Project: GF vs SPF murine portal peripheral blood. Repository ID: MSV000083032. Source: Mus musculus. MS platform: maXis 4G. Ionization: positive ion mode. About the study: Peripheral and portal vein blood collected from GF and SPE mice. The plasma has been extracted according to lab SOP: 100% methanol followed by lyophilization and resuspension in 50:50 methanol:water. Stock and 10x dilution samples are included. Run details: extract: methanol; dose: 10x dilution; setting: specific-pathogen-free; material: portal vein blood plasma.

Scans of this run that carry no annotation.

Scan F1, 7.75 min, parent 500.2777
|M/Z|I(rel) [%]|
|:-:|:-:|
|93.070|19|
|105.081|6|
|113.062|9|
|115.054|7|
|121.105|7|
|132.093|8|
|145.101|9|
|147.121|6|
|157.010|7|
|161.140|10|
|169.089|7|
|177.124|8|
|184.073|7|
|187.147|7|
|216.065|15|
|258.822|8|
|267.210|12|
|285.219|12|
|328.258|7|
|329.263|13|
|345.120|9|
|359.257|100|
|418.894|9|
|423.122|8|
|435.008|7|
|441.225|7|
|443.047|7|
|452.658|7|
|454.988|8|
|456.027|8|
|460.960|7|
|469.004|11|
|480.258|8|
|482.276|7|
|490.774|7|
|500.276|59|

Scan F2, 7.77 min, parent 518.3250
|M/Z|I(rel) [%]|
|:-:|:-:|
|104.111|29|
|125.000|8|
|125.023|4|
|163.151|4|
|164.988|5|
|166.066|4|
|184.076|100|
|185.078|5|
|212.920|5|
|253.088|5|
|263.835|4|
|329.175|6|
|370.249|5|
|370.975|5|
|442.000|4|
|453.893|4|
|480.868|4|
|481.465|4|
|498.487|6|
|500.295|7|
|501.324|4|
|515.261|6|
|518.324|88|

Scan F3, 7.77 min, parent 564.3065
|M/Z|I(rel) [%]|
|:-:|:-:|
|81.072|5|
|86.098|21|
|104.109|69|
|105.110|5|
|146.980|17|
|151.012|8|
|164.994|7|
|202.046|6|
|204.987|6|
|219.022|5|
|234.020|6|
|240.109|9|
|248.963|6|
|252.824|6|
|262.025|5|
|292.956|6|
|341.184|5|
|359.252|9|
|377.119|7|
|398.461|6|
|406.170|5|
|451.014|9|
|461.202|6|
|471.756|6|
|482.023|6|
|505.233|85|
|505.359|6|
|506.237|27|
|508.251|8|
|517.041|6|
|532.261|6|
|537.097|7|
|561.305|28|
|561.793|38|
|562.271|5|
|564.305|100|

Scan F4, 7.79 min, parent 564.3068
|M/Z|I(rel) [%]|
|:-:|:-:|
|86.099|15|
|104.108|36|
|137.008|5|
|146.986|13|
|184.074|8|
|198.965|5|
|218.901|5|
|241.084|7|
|269.804|5|
|271.028|5|
|282.914|6|
|341.178|8|
|345.177|5|
|358.849|5|
|381.241|5|
|392.137|5|
|393.295|5|
|401.887|6|
|409.894|6|
|414.747|6|
|435.940|7|
|436.676|5|
|447.096|9|
|498.286|6|
|498.491|5|
|500.326|5|
|503.067|5|
|505.234|31|
|506.232|14|
|511.812|7|
|524.309|5|
|532.001|7|
|561.307|12|
|561.804|9|
|562.310|9|
|564.307|100|

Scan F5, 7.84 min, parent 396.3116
|M/Z|I(rel) [%]|
|:-:|:-:|
|85.031|32|
|94.041|20|
|104.109|18|
|115.962|17|
|121.101|14|
|144.089|28|
|145.045|17|
|151.979|16|
|163.110|17|
|166.979|17|
|167.023|16|
|177.044|18|
|177.163|12|
|180.963|22|
|189.022|15|
|209.077|18|
|215.026|13|
|243.057|17|
|258.044|15|
|260.882|15|
|261.010|22|
|263.262|13|
|280.898|15|
|281.170|12|
|287.867|18|
|330.957|20|
|332.740|18|
|337.094|12|
|345.302|15|
|352.927|19|
|364.910|14|
|379.316|26|
|380.316|19|
|389.065|24|
|394.313|29|
|396.308|100|

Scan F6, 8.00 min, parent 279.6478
|M/Z|I(rel) [%]|
|:-:|:-:|
|86.098|32|
|104.109|16|
|109.101|5|
|112.992|21|
|118.920|5|
|125.001|48|
|131.004|5|
|136.936|9|
|154.945|5|
|162.948|18|
|166.063|7|
|167.041|7|
|180.958|12|
|181.028|19|
|184.074|86|
|198.970|5|
|240.100|100|
|241.101|21|
|271.138|10|

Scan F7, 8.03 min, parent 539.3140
|M/Z|I(rel) [%]|
|:-:|:-:|
|125.001|10|
|146.982|5|
|184.074|100|
|498.501|5|
|507.504|5|

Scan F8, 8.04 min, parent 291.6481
|M/Z|I(rel) [%]|
|:-:|:-:|
|79.057|28|
|86.098|49|
|87.104|12|
|104.108|31|
|107.085|12|
|112.994|33|
|119.085|10|
|125.001|31|
|131.001|20|
|136.933|18|
|142.945|11|
|153.983|16|
|159.050|11|
|162.949|20|
|165.027|11|
|166.941|16|
|181.028|17|
|184.075|100|
|189.021|15|
|197.965|11|
|200.859|10|
|200.968|11|
|204.035|11|
|208.000|11|
|209.969|12|
|210.973|11|
|211.036|15|
|222.016|11|
|229.072|10|
|240.100|98|
|241.109|13|
|249.081|24|
|258.044|15|
|262.107|11|
|265.093|13|
|289.072|12|

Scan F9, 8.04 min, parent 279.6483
|M/Z|I(rel) [%]|
|:-:|:-:|
|86.100|28|
|93.076|23|
|95.086|37|
|104.112|21|
|123.064|38|
|125.001|82|
|131.002|32|
|149.013|25|
|152.002|38|
|153.095|27|
|155.105|18|
|161.991|43|
|162.949|25|
|165.967|25|
|166.067|25|
|180.962|26|
|181.034|88|
|182.959|29|
|183.230|18|
|184.074|90|
|193.070|26|
|197.011|25|
|204.946|18|
|216.986|20|
|228.983|25|
|238.091|28|
|240.101|100|
|241.104|32|
|252.137|37|
|256.201|18|
|259.123|39|

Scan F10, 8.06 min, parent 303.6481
|M/Z|I(rel) [%]|
|:-:|:-:|
|86.096|35|
|87.099|12|
|96.089|11|
|104.110|35|
|108.092|13|
|113.000|18|
|117.073|9|
|119.085|17|
|130.999|9|
|133.040|11|
|136.928|27|
|139.008|31|
|145.032|10|
|151.046|10|
|176.947|10|
|178.976|22|
|180.956|11|
|184.076|39|
|185.077|17|
|187.085|12|
|213.041|10|
|235.020|10|
|237.084|12|
|240.103|100|
|241.109|13|
|252.094|10|
|253.962|15|
|267.122|10|
|273.012|11|
|284.300|13|
|294.805|16|
|302.083|14|

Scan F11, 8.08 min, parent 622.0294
|M/Z|I(rel) [%]|
|:-:|:-:|
|125.992|1|
|167.936|1|
|225.930|1|
|226.915|1|
|227.933|2|
|228.910|2|
|229.923|4|
|232.928|1|
|245.939|3|
|247.932|2|
|248.918|1|
|254.929|1|
|267.941|4|
|269.935|4|
|272.942|1|
|274.933|2|
|287.946|3|
|288.928|1|
|289.945|1|
|290.931|2|
|294.949|1|
|311.948|2|
|329.960|1|
|331.955|4|
|349.964|1|
|351.963|2|
|353.958|1|
|373.963|3|
|393.970|3|
|455.982|3|
|475.989|2|
|477.992|2|
|540.003|11|
|558.026|3|
|559.023|1|
|622.031|100|

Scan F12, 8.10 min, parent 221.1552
|M/Z|I(rel) [%]|
|:-:|:-:|
|92.059|8|
|112.030|14|
|112.990|11|
|118.031|7|
|127.006|11|
|137.063|9|
|137.097|5|
|138.063|10|
|138.094|9|
|147.079|6|
|148.081|7|
|151.074|12|
|151.113|11|
|154.933|10|
|163.042|10|
|163.077|8|
|165.092|100|
|166.983|10|
|169.077|10|
|173.945|8|
|178.026|8|
|178.938|9|
|179.110|8|
|203.035|9|
|207.031|4|
|221.158|46|

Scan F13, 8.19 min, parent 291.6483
|M/Z|I(rel) [%]|
|:-:|:-:|
|86.098|49|
|91.053|58|
|95.086|26|
|104.106|100|
|106.116|26|
|118.922|22|
|121.100|67|
|125.001|67|
|129.145|30|
|131.007|23|
|136.931|44|
|149.029|21|
|158.037|33|
|162.951|35|
|180.957|24|
|184.069|37|
|184.861|21|
|188.931|22|
|198.973|22|
|199.012|24|
|200.869|21|
|208.008|27|
|213.058|29|
|214.975|24|
|215.058|24|
|216.979|40|
|226.956|23|
|232.980|21|
|240.099|86|
|246.075|21|
|258.022|23|
|261.225|21|
|264.143|25|
|269.154|21|
|283.148|24|

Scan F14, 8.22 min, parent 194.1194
|M/Z|I(rel) [%]|
|:-:|:-:|
|84.962|9|
|89.061|14|
|107.963|6|
|131.002|10|
|144.007|8|
|146.948|10|
|146.999|11|
|149.010|10|
|150.948|6|
|151.930|19|
|153.947|4|
|167.923|13|
|171.962|26|
|172.969|7|
|190.077|7|
|194.118|100|

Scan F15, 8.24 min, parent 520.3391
|M/Z|I(rel) [%]|
|:-:|:-:|
|86.099|9|
|104.108|35|
|124.999|5|
|146.983|22|
|184.075|100|
|185.075|7|
|313.273|28|
|314.282|5|
|459.252|22|
|502.327|8|
|518.321|75|
|520.341|80|

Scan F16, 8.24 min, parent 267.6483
|M/Z|I(rel) [%]|
|:-:|:-:|
|86.100|10|
|104.112|5|
|112.994|10|
|119.088|4|
|125.001|33|
|131.005|5|
|135.921|4|
|136.931|5|
|162.948|6|
|166.063|7|
|167.067|4|
|169.042|5|
|177.017|5|
|182.031|5|
|182.967|6|
|184.076|63|
|187.058|4|
|198.967|6|
|213.008|5|
|221.157|10|
|240.102|100|
|240.182|5|
|241.102|10|
|241.844|4|
|258.141|4|

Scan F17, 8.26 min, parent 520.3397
|M/Z|I(rel) [%]|
|:-:|:-:|
|86.098|5|
|104.110|32|
|125.002|6|
|146.983|14|
|184.075|83|
|185.076|8|
|239.239|5|
|258.111|4|
|313.272|5|
|314.280|4|
|459.249|9|
|460.246|4|
|498.991|3|
|502.336|5|
|518.322|38|
|520.340|100|

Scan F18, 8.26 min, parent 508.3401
|M/Z|I(rel) [%]|
|:-:|:-:|
|86.098|13|
|95.084|5|
|104.109|27|
|124.992|9|
|138.053|5|
|144.938|6|
|146.982|5|
|149.139|7|
|153.054|6|
|159.039|6|
|184.074|100|
|186.991|5|
|234.224|5|
|249.107|5|
|251.019|5|
|264.274|6|
|270.880|5|
|277.934|5|
|279.242|7|
|313.865|5|
|325.270|6|
|330.099|9|
|352.276|5|
|432.118|6|
|433.265|5|
|435.147|5|
|437.526|6|
|461.046|7|
|461.196|6|
|466.147|8|
|470.843|7|
|476.231|6|
|490.330|12|
|492.337|5|
|506.353|7|
|508.337|69|

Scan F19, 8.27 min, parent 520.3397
|M/Z|I(rel) [%]|
|:-:|:-:|
|86.099|9|
|104.108|27|
|125.000|9|
|146.986|6|
|166.066|4|
|184.074|86|
|185.078|4|
|313.271|8|
|459.258|4|
|502.325|6|
|507.502|4|
|518.315|16|
|520.339|100|

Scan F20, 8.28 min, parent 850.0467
|M/Z|I(rel) [%]|
|:-:|:-:|
|133.092|10|
|184.072|7|
|189.019|7|
|231.005|7|
|236.037|7|
|238.861|7|
|245.938|12|
|258.953|8|
|272.961|8|
|288.000|9|
|292.922|6|
|294.148|12|
|326.136|11|
|339.940|17|
|357.131|12|
|360.693|7|
|405.707|9|
|411.017|6|
|449.955|8|
|453.249|7|
|466.708|7|
|497.170|8|
|500.868|6|
|528.320|7|
|563.706|10|
|569.308|8|
|594.052|7|
|606.983|7|
|617.056|7|
|625.999|8|
|694.000|10|
|751.051|8|
|794.184|8|
|807.999|100|
|809.000|26|
|850.044|10|

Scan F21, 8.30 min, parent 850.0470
|M/Z|I(rel) [%]|
|:-:|:-:|
|89.060|5|
|104.109|4|
|169.023|5|
|182.043|7|
|208.967|5|
|217.961|5|
|230.927|5|
|233.960|5|
|245.935|8|
|246.915|5|
|248.927|5|
|258.964|13|
|270.295|5|
|317.940|8|
|319.935|6|
|339.939|4|
|375.043|5|
|427.947|6|
|436.104|4|
|451.949|5|
|483.019|6|
|501.084|5|
|520.341|5|
|531.385|5|
|582.086|5|
|595.241|5|
|675.993|7|
|693.979|5|
|696.165|5|
|698.601|5|
|713.936|5|
|789.858|5|
|807.890|5|
|808.001|100|
|809.000|24|
|831.140|5|

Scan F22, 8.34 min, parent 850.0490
|M/Z|I(rel) [%]|
|:-:|:-:|
|104.109|16|
|135.023|6|
|184.071|6|
|190.041|5|
|228.974|5|
|232.937|5|
|236.980|5|
|243.942|12|
|341.874|5|
|363.941|4|
|375.171|5|
|433.106|5|
|474.048|5|
|498.034|5|
|551.275|5|
|552.017|9|
|561.967|5|
|583.979|5|
|611.429|5|
|615.152|4|
|675.971|6|
|677.048|5|
|678.791|6|
|685.109|4|
|694.012|5|
|698.086|4|
|716.910|5|
|738.993|4|
|751.225|5|
|777.092|5|
|808.000|100|
|808.659|5|
|809.010|16|
|809.971|5|
|810.006|4|
|850.054|14|

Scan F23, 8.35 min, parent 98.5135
|M/Z|I(rel) [%]|
|:-:|:-:|
|81.046|15|
|87.005|100|
|88.025|17|
|96.013|61|

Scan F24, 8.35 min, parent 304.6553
|M/Z|I(rel) [%]|
|:-:|:-:|
|79.054|57|
|81.072|72|
|99.051|53|
|104.109|100|
|112.993|60|
|118.924|57|
|125.004|62|
|144.091|45|
|151.072|45|
|174.880|55|
|176.893|62|
|180.959|48|
|184.081|36|
|194.917|64|
|202.874|53|
|205.111|41|
|205.985|59|
|212.236|45|
|215.962|59|
|217.018|81|
|217.196|24|
|233.129|43|
|244.029|34|
|248.108|47|
|253.076|50|
|257.989|34|
|267.206|55|
|284.078|50|
|284.940|28|
|289.185|41|
|296.062|50|
|303.092|50|

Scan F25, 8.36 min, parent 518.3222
|M/Z|I(rel) [%]|
|:-:|:-:|
|86.099|10|
|104.109|71|
|146.983|14|
|162.949|7|
|180.961|3|
|184.075|9|
|313.275|10|
|459.250|50|
|460.251|12|
|478.329|6|
|485.779|4|
|515.313|50|
|515.816|39|
|516.315|15|
|516.818|4|
|518.322|100|

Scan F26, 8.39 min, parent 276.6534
|M/Z|I(rel) [%]|
|:-:|:-:|
|95.084|31|
|104.108|63|
|107.967|25|
|109.101|18|
|117.998|29|
|125.001|22|
|131.000|44|
|152.038|30|
|152.909|24|
|161.102|28|
|163.017|20|
|164.982|20|
|170.915|18|
|179.183|15|
|184.075|100|
|186.925|18|
|192.973|21|
|205.926|15|
|206.944|36|
|214.942|23|
|235.005|16|
|237.988|46|
|254.999|24|
|255.097|10|
|256.008|56|
|262.096|17|
|270.977|24|
|274.008|22|
|274.996|16|

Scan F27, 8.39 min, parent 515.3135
|M/Z|I(rel) [%]|
|:-:|:-:|
|86.099|9|
|104.108|82|
|105.111|5|
|146.983|11|
|162.947|10|
|180.958|4|
|184.074|7|
|313.276|12|
|459.249|55|
|460.250|9|
|478.262|4|
|478.329|10|
|485.777|6|
|486.280|4|
|515.313|100|

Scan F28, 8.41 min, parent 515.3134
|M/Z|I(rel) [%]|
|:-:|:-:|
|86.098|7|
|104.108|62|
|105.110|3|
|136.932|4|
|146.983|7|
|162.948|5|
|180.957|5|
|184.076|8|
|313.276|15|
|459.250|30|
|460.258|4|
|478.328|5|
|485.776|5|
|515.314|100|

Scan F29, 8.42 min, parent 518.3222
|M/Z|I(rel) [%]|
|:-:|:-:|
|86.098|9|
|104.108|66|
|105.111|9|
|125.004|5|
|146.983|14|
|162.950|4|
|180.957|6|
|184.075|67|
|221.058|3|
|313.270|10|
|314.278|6|
|459.249|52|
|460.257|10|
|478.332|5|
|486.279|3|
|515.309|32|
|515.815|30|
|516.318|11|
|518.322|100|

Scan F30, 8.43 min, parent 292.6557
|M/Z|I(rel) [%]|
|:-:|:-:|
|85.101|11|
|86.096|24|
|97.098|10|
|104.109|100|
|105.072|13|
|105.115|16|
|113.066|16|
|118.924|23|
|121.016|12|
|125.005|45|
|131.002|20|
|136.932|11|
|155.950|13|
|159.048|10|
|162.947|27|
|163.960|11|
|165.030|16|
|180.961|16|
|184.075|50|
|185.074|16|
|192.907|12|
|194.950|10|
|196.932|18|
|207.993|13|
|210.970|20|
|213.955|11|
|228.980|37|
|232.047|11|
|234.077|18|
|240.030|11|
|240.097|17|
|241.109|19|
|254.998|21|
|255.087|11|
|282.164|13|
